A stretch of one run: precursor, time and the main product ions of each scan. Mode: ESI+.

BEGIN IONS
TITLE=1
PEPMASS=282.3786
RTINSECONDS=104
265.1932 999
247.1377 566
245.2100 305
263.2048 194
149.0600 191
107.0519 186
175.2096 170
127.0402 164
177.0969 164
199.1767 154
240.1298 148
191.1396 130
228.1780 119
123.0653 104
END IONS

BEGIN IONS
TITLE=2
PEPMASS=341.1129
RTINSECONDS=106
321.1496 999
278.9800 687
322.1350 681
297.1782 564
304.0228 512
129.1154 506
240.9854 474
314.0768 470
312.2097 447
306.2093 441
239.0416 429
243.1465 424
322.7719 423
322.2952 398
END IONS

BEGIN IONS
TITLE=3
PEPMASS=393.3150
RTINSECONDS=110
376.2694 999
251.1758 938
268.1463 889
267.1043 808
269.0961 707
335.0772 702
375.3164 665
377.3504 565
374.9131 444
195.1463 417
279.8242 384
270.1000 337
148.9827 323
350.0535 293
END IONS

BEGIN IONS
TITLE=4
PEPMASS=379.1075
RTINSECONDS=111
253.1480 999
334.0812 964
157.1557 868
252.0498 848
159.1034 692
251.1540 593
295.2170 585
333.1148 500
171.1044 458
294.1552 457
309.1133 370
269.2069 366
147.1779 335
196.1021 327
END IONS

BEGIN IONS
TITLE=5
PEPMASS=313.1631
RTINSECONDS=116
295.1349 999
255.8297 821
267.0255 791
177.0120 788
187.0067 721
267.2044 654
296.1589 645
271.1135 613
227.1156 610
237.0613 595
181.1777 589
297.2323 582
257.0820 458
270.1157 447
END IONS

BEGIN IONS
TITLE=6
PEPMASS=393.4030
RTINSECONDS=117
268.1581 999
269.1164 392
376.2387 341
267.0707 311
253.1439 224
251.0846 179
334.9113 167
149.0188 164
335.2048 162
377.2498 158
279.9949 158
166.9994 122
321.1055 122
187.1363 117
END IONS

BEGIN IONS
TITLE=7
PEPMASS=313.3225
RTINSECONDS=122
285.0536 999
225.1732 703
241.0645 680
267.1077 525
146.9906 514
287.2199 468
295.0548 382
123.0714 370
151.0457 366
109.1155 324
221.2090 319
253.2095 302
252.0678 300
268.9596 300
END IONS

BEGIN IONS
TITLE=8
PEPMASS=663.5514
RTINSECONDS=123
551.2988 999
607.3232 979
552.2312 423
495.2006 420
644.2463 336
608.3226 221
645.0632 115
496.2025 110
646.1321 108
334.1283 94
639.7006 93
562.3073 90
623.7879 88
600.2266 87
END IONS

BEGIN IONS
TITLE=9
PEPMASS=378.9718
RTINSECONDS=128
253.1586 999
171.0729 830
293.1566 771
361.9577 766
145.0869 761
252.1522 694
251.1101 665
295.1317 642
156.9731 639
334.0542 534
333.2586 526
225.1274 494
270.1390 488
239.1281 446
END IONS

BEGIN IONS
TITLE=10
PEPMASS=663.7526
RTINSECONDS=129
607.2820 999
551.2589 616
552.2501 369
608.3097 277
495.1936 168
644.2704 104
549.1947 99
496.2032 95
393.1474 84
497.2142 81
645.8647 79
495.3756 73
338.1436 63
639.2717 63
END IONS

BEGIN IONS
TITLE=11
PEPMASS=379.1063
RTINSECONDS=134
253.1196 999
334.0662 735
157.1398 497
159.1515 339
195.1405 334
293.1418 325
265.2268 306
171.0199 259
248.2742 258
281.2811 241
309.1949 230
270.7119 230
295.1993 220
169.0636 206
END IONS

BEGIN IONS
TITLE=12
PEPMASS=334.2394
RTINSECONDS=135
314.2562 999
317.0182 638
156.0490 598
227.0778 576
278.0773 576
316.0293 555
276.9380 520
298.8657 516
315.2727 453
284.1536 408
212.0005 404
248.2094 391
217.9904 377
249.2092 357
END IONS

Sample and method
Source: Fungi
Acquired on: amaZon X
Preparation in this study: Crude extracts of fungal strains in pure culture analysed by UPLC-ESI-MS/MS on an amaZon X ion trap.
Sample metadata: method: UPLC-ESI-MS/MS, amaZon X; material: crude extract of pure fungal culture; setting: root endosphere isolate
Study: Metabolomics-based chemotaxonomy of root endophytic fungi - UPLC-ESI-MS/MS dataset
Accession: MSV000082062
